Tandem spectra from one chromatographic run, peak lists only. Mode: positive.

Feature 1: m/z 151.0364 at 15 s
strong (>30%): 82.015 86.994 100.026 105.005 118.036 123.015 128.021
medium (5-30%): 96.991 110.012 119.037 124.017 129.024 146.033
weak (<5%): 78.999 81.035 85.032 87.047 87.120 87.993 88.995 90.981 97.995 98.988 101.027 104.941 105.048 106.998 108.961 112.005 120.036 125.000 130.019 138.025 144.986 146.066 148.037

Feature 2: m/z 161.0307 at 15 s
strong (>30%): 90.949 103.026 105.005 121.036 122.038 133.037 151.046 161.032
medium (5-30%): 74.954 75.957 77.009 85.015 86.087 88.949 88.993 93.072 95.022 95.090 96.989 97.011 98.992 104.031 106.963 115.000 118.944 119.950 123.010 123.032 130.090 131.020 134.036 135.007 135.030 148.036 152.051 154.964

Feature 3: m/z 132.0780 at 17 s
strong (>30%): 90.056 132.078
medium (5-30%): 87.057 87.081
weak (<5%): 85.051 91.056 102.092 114.068

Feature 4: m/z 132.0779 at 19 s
strong (>30%): 90.056 132.078
medium (5-30%): 87.057 87.081
weak (<5%): 86.071 86.098 91.060 92.060 102.089 114.070 115.051

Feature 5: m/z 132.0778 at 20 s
strong (>30%): 90.056 132.078
medium (5-30%): 86.098 87.057 87.081 114.067
weak (<5%): 86.073 102.093

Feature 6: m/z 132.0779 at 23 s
strong (>30%): 90.056 132.078
medium (5-30%): 86.098 87.057 87.080 114.067
weak (<5%): 86.074 91.060 115.051

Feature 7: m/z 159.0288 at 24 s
strong (>30%): 101.062 159.029
medium (5-30%): 77.062 83.014 83.051 84.963 85.027 86.996 93.043 100.078 102.092 103.029 105.005 108.960 111.060 113.076

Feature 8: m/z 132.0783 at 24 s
strong (>30%): 90.057 132.078
medium (5-30%): 86.098 87.057 87.081 114.067
weak (<5%): 86.074 91.060 115.053

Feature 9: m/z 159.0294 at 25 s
strong (>30%): 83.050 84.045 101.062 159.027
medium (5-30%): 84.086 86.992 99.018 113.072 113.090 123.017 131.026 131.949 133.036 143.067 152.979 154.966

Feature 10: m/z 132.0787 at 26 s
strong (>30%): 90.057 132.079
medium (5-30%): 86.099 87.057 87.080
weak (<5%): 86.073 91.060 114.069 115.053

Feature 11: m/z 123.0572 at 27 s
strong (>30%): 80.051 123.057
medium (5-30%): 78.036 96.046
weak (<5%): 81.055 105.047 106.030

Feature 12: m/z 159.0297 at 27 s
strong (>30%): 83.050 101.062
medium (5-30%): 78.998 90.950 101.081 110.061 121.034 126.022 159.028

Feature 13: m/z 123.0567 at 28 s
strong (>30%): 80.051 123.056
medium (5-30%): 78.035 96.046
weak (<5%): 79.042 81.055 97.050 105.046 106.030

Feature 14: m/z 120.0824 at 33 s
strong (>30%): 103.056 120.082
medium (5-30%): 91.055 93.071 95.050 105.046
weak (<5%): 81.034 96.995 102.048 104.059 118.062

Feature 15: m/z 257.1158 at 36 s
strong (>30%): 86.098 123.054 125.003 137.047
medium (5-30%): 84.045 87.102 91.056 91.100 96.048 97.065 98.983 102.971 104.106 105.073 110.034 122.965 124.056 129.019 133.034 135.079 143.007 143.038 150.066 166.014 174.989 184.085 190.964 194.927 199.037 199.991 204.016 212.105 212.983 213.003 240.152 254.947

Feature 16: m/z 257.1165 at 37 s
strong (>30%): 86.098
medium (5-30%): 81.035 84.044 86.063 98.984 100.035 104.109 120.081 123.056 125.006 128.982 132.104 133.107 136.934 137.042 140.048 144.035 154.925 168.126 183.000 184.073 188.933 200.999 204.971 206.931
weak (<5%): 91.051 97.028 129.021 139.819 143.011 171.029

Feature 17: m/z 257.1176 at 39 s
strong (>30%): 86.098 188.926
medium (5-30%): 85.077 95.086 96.041 98.988 104.110 108.958 109.067 114.004 120.084 123.056 125.001 128.083 128.948 132.079 137.047 137.094 163.964 166.127 168.958 174.988 176.137 183.018 205.926 210.080 213.213 219.939

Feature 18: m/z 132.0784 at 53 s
strong (>30%): 86.098 90.057 103.053 132.080
medium (5-30%): 79.051 81.036 85.083 86.069 87.056 87.080 87.101 90.905 90.950 91.950 95.050 105.044 106.051 114.037 114.065 115.067 116.979
weak (<5%): 90.080

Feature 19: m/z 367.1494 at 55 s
strong (>30%): 120.080 137.047 230.082
medium (5-30%): 78.039 84.049 85.036 88.022 95.087 101.066 122.064 129.071 130.064 132.077 140.033 144.084 146.059 153.059 154.073 156.084 158.099 159.973 168.078 170.059 180.075 182.062 183.067 184.079 188.067 204.077 208.136 208.967 246.908 252.926 262.058 269.093 294.131

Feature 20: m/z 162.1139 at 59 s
strong (>30%): 85.031 162.114
medium (5-30%): 81.016 95.048 102.096 103.038 104.027

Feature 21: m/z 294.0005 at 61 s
strong (>30%): 120.085 206.985 207.981 208.986
medium (5-30%): 81.069 90.905 91.054 98.007 122.975 123.057 128.921 140.006 149.006 160.014 171.079 174.968 178.024 184.076 184.932 188.922 190.925 191.028 195.936 199.986 205.974 208.883 222.979 223.981 245.231 246.981 250.972 251.974 252.971 256.979 268.895 270.995

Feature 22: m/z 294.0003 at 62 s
strong (>30%): 120.081 123.058 194.974 207.979 208.984 252.977
medium (5-30%): 81.072 90.951 94.068 104.963 110.073 132.088 133.053 162.983 163.027 164.987 170.937 175.919 190.957 191.966 201.101 203.065 204.981 205.951 206.932 206.979 208.091 214.996 219.019 220.950 222.982 224.976 245.945 268.888 289.008

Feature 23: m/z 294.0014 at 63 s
strong (>30%): 206.984 207.980 208.984
medium (5-30%): 80.050 94.076 99.945 104.963 107.049 107.077 116.963 117.070 121.032 121.088 123.060 134.061 148.068 164.985 174.069 176.032 178.962 180.985 181.981 203.972 206.938 209.075 222.976 224.952 224.979 246.982 250.968 251.975 252.980
weak (<5%): 217.998 225.046 252.106

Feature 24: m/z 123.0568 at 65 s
strong (>30%): 80.051 123.057
medium (5-30%): 78.035 96.046
weak (<5%): 79.043 81.053 95.062 97.048 105.049 106.030 121.042

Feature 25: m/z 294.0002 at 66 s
strong (>30%): 206.983 207.982 208.985
medium (5-30%): 80.051 83.050 84.967 88.042 107.949 109.095 110.077 116.984 120.085 124.041 126.030 134.975 135.102 140.986 149.953 152.041 153.044 154.049 159.011 172.953 187.090 189.870 197.930 205.943 205.972 216.070 224.979 246.918 249.889 250.972 251.973 252.972 270.983

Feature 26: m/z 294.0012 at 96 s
strong (>30%): 206.981 207.982 208.986 224.977
medium (5-30%): 74.978 79.056 83.049 83.086 89.016 95.064 96.010 112.054 128.016 130.056 137.046 165.010 165.986 179.974 181.043 196.024 202.938 205.957 212.934 216.055 222.978 223.978 250.973 251.974 252.906 252.986 253.988 258.152 278.997 287.937 288.173
weak (<5%): 241.987

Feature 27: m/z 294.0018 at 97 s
strong (>30%): 207.983 208.984
medium (5-30%): 80.051 95.085 108.961 110.064 120.080 121.065 122.920 124.012 124.050 135.024 135.045 136.930 149.056 152.062 154.948 162.092 179.015 181.976 185.991 204.041 204.958 204.973 205.974 206.068 206.982 218.079 222.976 224.981 250.963 250.978 251.971 252.980 265.944
weak (<5%): 84.048

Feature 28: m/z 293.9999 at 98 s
strong (>30%): 206.981 207.980 208.985 222.977
medium (5-30%): 81.071 84.081 91.056 95.094 98.976 105.048 109.000 123.947 129.023 131.016 132.038 133.011 136.064 137.042 139.005 141.022 147.080 149.013 152.985 190.958 193.989 205.016 206.932 216.935 220.922 223.980 224.981 251.973 252.975 257.100
weak (<5%): 222.135 250.966

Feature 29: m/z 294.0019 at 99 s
strong (>30%): 206.984 207.982 208.984 250.972 251.971
medium (5-30%): 83.050 84.081 91.054 94.067 103.077 105.048 106.028 108.048 108.993 121.031 132.962 133.017 133.990 134.033 136.060 144.083 145.950 149.999 154.940 165.134 167.070 172.942 177.000 202.012 213.978 222.981 223.974 224.213 224.972 252.979 254.160

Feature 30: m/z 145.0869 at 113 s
strong (>30%): 84.963 118.066
medium (5-30%): 84.081 84.940 85.941 86.098 89.063 91.060 92.058 97.005 105.046 107.007 107.109 116.049 116.958 117.056 124.019 127.059 128.048 136.955 143.071

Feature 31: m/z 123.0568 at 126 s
strong (>30%): 80.051 123.057
medium (5-30%): 78.036 96.046
weak (<5%): 79.042 81.053 105.046 106.030

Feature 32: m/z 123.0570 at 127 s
strong (>30%): 80.051 123.057
medium (5-30%): 78.035 96.046
weak (<5%): 81.055 95.060 106.030

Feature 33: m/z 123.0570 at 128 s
strong (>30%): 80.051 123.057
medium (5-30%): 78.036 96.046
weak (<5%): 79.042 81.054 95.061 95.086 97.049 105.048 106.031 113.964

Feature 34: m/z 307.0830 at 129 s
strong (>30%): 84.047 119.036 135.030 136.064 152.059 153.044
medium (5-30%): 75.014 76.021 80.056 82.044 84.082 86.009 86.098 94.055 95.062 97.031 99.071 109.033 110.035 110.067 112.049 115.086 120.010 121.077 133.028 137.038 139.037 141.102 144.955 153.073 161.968 180.058 184.098 185.073 195.116 219.108

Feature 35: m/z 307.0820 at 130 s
strong (>30%): 84.045 84.082 97.031 110.071 119.036 135.032 136.062 152.059
medium (5-30%): 76.023 78.047 79.057 86.097 95.090 107.051 113.060 124.011 125.045 129.103 137.048 137.061 140.051 149.010 151.087 153.044 153.064 155.089 160.957 161.986 177.045 184.020 203.070 211.077 235.114 239.168 253.046 280.726

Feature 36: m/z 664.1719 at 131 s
strong (>30%): 130.050 131.047 142.087 177.035 184.097 231.044 293.099 437.154 566.193 664.172
medium (5-30%): 84.046 84.081 85.042 86.097 99.057 113.018 113.060 124.076 130.033 130.088 143.089 147.058 155.084 159.063 173.040 175.054 185.040 204.044 213.126 259.112 261.126 288.066 438.155 491.163 535.128 567.196

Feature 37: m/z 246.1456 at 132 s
strong (>30%): 85.029 100.078 214.123
medium (5-30%): 83.061 84.067 84.082 85.087 86.034 87.081 90.058 110.072 114.091 115.053 119.088 120.083 125.074 130.067 132.078 141.053 144.101 168.087 186.126 187.101 188.926 215.119 228.132 246.149
weak (<5%): 85.074 87.058 88.116 91.055 92.053 115.074 140.046 168.115 223.171

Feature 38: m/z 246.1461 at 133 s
strong (>30%): 85.030 100.077 214.118
medium (5-30%): 79.052 81.036 81.056 84.083 86.034 86.099 87.082 88.077 90.057 91.056 95.072 98.025 99.030 103.040 104.052 110.073 115.056 117.071 127.003 131.098 132.078 135.118 151.137 160.013 162.072 181.103 184.073 186.132 187.100 188.100 206.038 214.991 217.045

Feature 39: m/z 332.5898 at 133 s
strong (>30%): 84.046 84.082
medium (5-30%): 76.041 81.037 83.061 85.069 86.098 91.056 93.071 95.062 96.044 98.064 105.043 109.054 110.073 113.020 114.105 120.082 130.050 131.052 133.066 134.048 136.063 137.048 142.087 153.106 157.111 160.011 173.091 177.035 184.096 213.125 245.094 261.126 292.096 293.077

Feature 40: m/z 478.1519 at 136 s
strong (>30%): 84.047 84.082 86.098 110.072 120.082 177.035
medium (5-30%): 76.023 81.073 83.063 85.042 93.046 95.061 95.089 102.057 103.054 104.109 109.072 111.044 112.088 121.085 129.068 129.104 130.052 131.048 136.078 140.019 141.105 145.063 155.082 169.100 173.085 185.039 209.104 308.094 349.106 478.145

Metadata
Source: Mus musculus
Instrument: maXis
Material: heart tissue
Health: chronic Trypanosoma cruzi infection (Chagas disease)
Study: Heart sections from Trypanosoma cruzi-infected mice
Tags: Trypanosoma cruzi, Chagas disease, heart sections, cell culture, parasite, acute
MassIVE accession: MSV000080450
